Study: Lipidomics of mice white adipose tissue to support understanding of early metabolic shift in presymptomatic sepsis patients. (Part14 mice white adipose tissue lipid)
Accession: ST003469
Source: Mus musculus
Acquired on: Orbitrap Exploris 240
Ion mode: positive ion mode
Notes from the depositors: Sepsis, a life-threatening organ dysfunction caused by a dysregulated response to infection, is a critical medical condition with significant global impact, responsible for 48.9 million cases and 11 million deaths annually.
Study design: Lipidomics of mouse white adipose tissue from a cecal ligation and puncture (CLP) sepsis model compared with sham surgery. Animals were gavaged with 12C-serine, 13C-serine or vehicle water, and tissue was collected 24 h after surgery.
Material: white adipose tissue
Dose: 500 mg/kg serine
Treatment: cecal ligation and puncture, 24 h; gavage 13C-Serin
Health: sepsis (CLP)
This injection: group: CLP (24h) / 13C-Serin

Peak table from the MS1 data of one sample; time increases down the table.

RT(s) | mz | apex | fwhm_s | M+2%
834 | 629.552 | 9.5e5 | 6 | -
834 | 774.603 | 8.1e5 | 5 | -
834 | 1082.255 | 7.5e5 | 3 | -
834 | 646.577 | 1.8e6 | 5 | -
834 | 517.461 | 1.2e6 | 5 | -
834 | 698.255 | 1.2e6 | 5 | 54
834 | 850.633 | 1.2e6 | 4 | -
835 | 686.606 | 8.5e5 | 5 | -
835 | 766.691 | 7.7e5 | 6 | -
836 | 749.570 | 2.7e6 | 4 | -
836 | 628.603 | 1.8e6 | 4 | -
836 | 668.593 | 1.6e6 | 3 | -
836 | 848.676 | 1.6e6 | 4 | -
836 | 719.702 | 1.2e6 | 4 | -
836 | 765.542 | 1.2e6 | 4 | -
836 | 824.616 | 1.1e6 | 5 | -
836 | 1075.289 | 3.1e6 | 4 | 57
836 | 698.605 | 3.0e6 | 3 | -
836 | 722.528 | 1.3e6 | 12 | -
836 | 671.501 | 1.0e6 | 9 | -
837 | 1248.374 | 5.2e6 | 4 | -
837 | 655.528 | 3.6e6 | 8 | 15
837 | 1261.372 | 2.6e6 | 4 | -
837 | 658.613 | 2.4e6 | 4 | -
837 | 827.699 | 2.3e6 | 7 | -
837 | 1130.349 | 1.9e6 | 4 | -
837 | 1241.275 | 1.7e6 | 4 | 92
837 | 1221.163 | 1.3e6 | 3 | -
837 | 620.598 | 1.3e6 | 4 | -
837 | 1116.243 | 1.2e6 | 3 | 71
837 | 603.497 | 1.1e6 | 11 | -
837 | 845.711 | 8.2e5 | 5 | -
837 | 355.070 | 8.1e5 | 7 | -
837 | 1247.358 | 7.2e5 | 4 | -
837 | 299.062 | 7.1e5 | 7 | -
838 | 691.528 | 4.8e6 | 4 | 15
838 | 1135.254 | 2.1e6 | 5 | -
838 | 774.638 | 2.0e6 | 4 | -
838 | 1190.315 | 1.9e6 | 4 | -
838 | 708.510 | 1.6e6 | 10 | -
838 | 596.598 | 7.4e5 | 3 | -
838 | 826.630 | 7.2e5 | 8 | -
838 | 685.436 | 6.5e5 | 11 | -
838 | 706.635 | 3.2e6 | 9 | -
838 | 707.501 | 2.0e6 | 4 | -
838 | 742.635 | 1.8e6 | 3 | -
838 | 804.648 | 1.4e6 | 4 | -
838 | 1137.253 | 1.4e6 | 5 | -
838 | 728.619 | 1.4e6 | 5 | -
838 | 589.480 | 1.2e6 | 3 | -
838 | 395.352 | 1.1e6 | 8 | -
838 | 823.667 | 1.1e6 | 4 | -
839 | 1097.399 | 5.2e6 | 3 | 52
839 | 1096.399 | 4.7e6 | 3 | -
839 | 702.603 | 4.2e6 | 4 | -
839 | 714.604 | 3.3e6 | 5 | -
839 | 1237.177 | 1.9e6 | 3 | 73
839 | 929.677 | 1.8e6 | 4 | -
839 | 584.525 | 1.5e6 | 3 | -
839 | 764.637 | 1.4e6 | 4 | -
839 | 880.680 | 1.4e6 | 8 | -
839 | 724.641 | 1.1e6 | 5 | -
839 | 784.644 | 1.1e6 | 5 | -
839 | 820.701 | 8.7e5 | 6 | -
839 | 355.284 | 8.5e5 | 5 | -
839 | 341.305 | 8.3e5 | 3 | -
839 | 770.630 | 6.0e6 | 5 | -
839 | 907.696 | 4.1e6 | 4 | 30
839 | 703.527 | 1.8e6 | 3 | -
839 | 1068.366 | 1.6e6 | 3 | 94
839 | 798.661 | 1.6e6 | 9 | -
839 | 1082.369 | 1.6e6 | 3 | -
839 | 1293.239 | 1.5e6 | 3 | 81
839 | 1236.178 | 1.4e6 | 4 | -
839 | 1081.362 | 1.1e6 | 3 | -
839 | 670.577 | 1.1e6 | 3 | -
839 | 775.587 | 1.1e6 | 4 | -
839 | 1292.238 | 1.0e6 | 3 | -
839 | 1382.290 | 7.9e5 | 12 | -
839 | 828.650 | 7.1e5 | 3 | -
840 | 1057.277 | 3.1e6 | 3 | 59
840 | 607.530 | 3.1e6 | 4 | -
840 | 564.644 | 2.9e6 | 3 | -
840 | 1236.034 | 2.8e6 | 3 | 34
840 | 1056.277 | 2.5e6 | 4 | -
840 | 365.269 | 2.1e6 | 4 | -
840 | 1113.339 | 1.8e6 | 3 | 61
840 | 1292.060 | 1.4e6 | 3 | -
840 | 1112.339 | 1.3e6 | 3 | -
840 | 1272.035 | 1.2e6 | 3 | 43
840 | 1266.260 | 1.2e6 | 7 | -
840 | 387.347 | 6.7e5 | 3 | -
841 | 646.577 | 5.6e6 | 4 | -
841 | 860.327 | 2.0e6 | 3 | 82
841 | 381.300 | 1.6e6 | 4 | -
841 | 615.495 | 1.6e6 | 8 | -
841 | 389.305 | 1.4e6 | 4 | -
841 | 694.633 | 1.2e6 | 4 | -
841 | 708.647 | 9.2e5 | 5 | -
841 | 570.546 | 7.3e5 | 9 | -
841 | 780.616 | 7.0e5 | 3 | -
841 | 818.722 | 6.8e5 | 11 | -
841 | 712.588 | 6.5e5 | 7 | -
841 | 610.541 | 5.9e6 | 7 | -
841 | 854.665 | 2.6e6 | 5 | -
841 | 634.540 | 1.7e6 | 3 | -
841 | 1342.076 | 1.6e6 | 3 | 103
841 | 830.663 | 1.3e6 | 7 | -
841 | 857.713 | 8.4e5 | 4 | -
841 | 859.726 | 7.9e5 | 5 | -
842 | 776.656 | 3.0e6 | 3 | -
842 | 848.676 | 2.8e6 | 4 | -
842 | 814.685 | 2.2e6 | 5 | -
842 | 905.744 | 7.1e5 | 3 | -
843 | 1232.272 | 5.3e6 | 3 | -
843 | 1450.133 | 3.8e6 | 3 | -
843 | 1140.733 | 1.9e6 | 3 | 41
843 | 1448.116 | 1.9e6 | 3 | -
843 | 710.666 | 1.6e6 | 4 | -
843 | 807.728 | 1.6e6 | 5 | -
843 | 1067.642 | 9.8e5 | 4 | -
843 | 475.378 | 7.0e5 | 3 | -
843 | 831.696 | 3.8e6 | 4 | 19
843 | 1130.349 | 2.9e6 | 4 | 90
843 | 666.687 | 2.0e6 | 3 | -
843 | 594.523 | 1.3e6 | 3 | -
843 | 596.597 | 9.4e5 | 3 | -
843 | 718.633 | 7.4e5 | 10 | -
843 | 1204.236 | 6.8e5 | 3 | 86
844 | 593.598 | 3.9e6 | 4 | -
844 | 1074.286 | 3.2e6 | 5 | 99
844 | 681.543 | 2.2e6 | 3 | -
844 | 518.493 | 7.0e5 | 3 | -
845 | 711.554 | 3.7e6 | 4 | -
845 | 727.527 | 8.7e5 | 7 | -
845 | 781.632 | 8.2e5 | 3 | -
845 | 657.485 | 6.1e6 | 3 | -
845 | 829.633 | 2.6e6 | 3 | -
845 | 761.569 | 1.5e6 | 3 | -
845 | 880.739 | 1.2e6 | 3 | -
845 | 799.664 | 9.1e5 | 8 | -
846 | 652.625 | 5.0e6 | 4 | -
846 | 692.619 | 4.0e6 | 8 | -
846 | 667.639 | 4.0e6 | 5 | -
846 | 782.632 | 3.8e6 | 4 | -
846 | 240.269 | 2.8e6 | 4 | -
846 | 1356.089 | 2.6e6 | 4 | 50
846 | 203.180 | 2.5e6 | 5 | -
846 | 665.591 | 2.0e6 | 5 | -
846 | 619.529 | 2.0e6 | 4 | -
846 | 653.549 | 1.4e6 | 3 | -
847 | 631.567 | 5.3e6 | 4 | -
847 | 463.451 | 4.3e6 | 5 | -
847 | 480.478 | 1.7e6 | 4 | -
847 | 799.542 | 1.7e6 | 3 | -
847 | 1326.228 | 1.6e6 | 10 | -
847 | 1134.255 | 1.5e6 | 5 | -
847 | 221.190 | 8.9e5 | 4 | -
847 | 626.606 | 6.5e5 | 5 | -
847 | 477.394 | 5.3e6 | 3 | -
847 | 203.086 | 3.7e6 | 5 | -
847 | 1173.307 | 2.2e6 | 3 | 54
847 | 733.506 | 2.1e6 | 4 | -
847 | 634.612 | 1.6e6 | 4 | -
847 | 1172.305 | 1.5e6 | 5 | -
847 | 805.555 | 1.2e6 | 4 | -
847 | 1331.225 | 1.1e6 | 5 | -
847 | 227.451 | 9.7e5 | 5 | -
847 | 1386.290 | 7.1e5 | 8 | -
848 | 1208.293 | 2.2e6 | 2 | -
848 | 1447.191 | 2.0e6 | 4 | -
848 | 1135.255 | 1.8e6 | 5 | 85
848 | 257.211 | 1.5e6 | 3 | -
848 | 1395.061 | 1.5e6 | 4 | -
848 | 715.586 | 1.1e6 | 5 | -
848 | 622.576 | 9.9e5 | 5 | -
849 | 802.694 | 5.7e6 | 4 | -
849 | 1401.186 | 5.5e6 | 3 | 65
849 | 1328.229 | 2.9e6 | 6 | 49
849 | 586.540 | 2.1e6 | 5 | -
849 | 1207.292 | 1.8e6 | 3 | -
849 | 1468.124 | 1.7e6 | 4 | 62
849 | 856.680 | 1.1e6 | 4 | -
849 | 1379.204 | 3.1e6 | 3 | -
849 | 341.305 | 1.3e6 | 4 | -
849 | 1350.222 | 1.2e6 | 3 | -
850 | 1232.271 | 3.6e6 | 3 | 105
850 | 958.727 | 3.1e6 | 4 | -
850 | 918.694 | 2.7e6 | 4 | -
850 | 798.683 | 2.2e6 | 3 | -
850 | 723.698 | 1.5e6 | 3 | -
850 | 711.697 | 1.5e6 | 3 | -
850 | 568.566 | 1.0e6 | 3 | -
851 | 680.582 | 4.1e6 | 5 | -
851 | 660.590 | 3.3e6 | 4 | -
851 | 706.635 | 2.9e6 | 4 | -
851 | 667.528 | 2.8e6 | 4 | -
851 | 678.640 | 2.7e6 | 4 | -
851 | 718.634 | 2.5e6 | 3 | -
851 | 704.618 | 2.0e6 | 4 | -
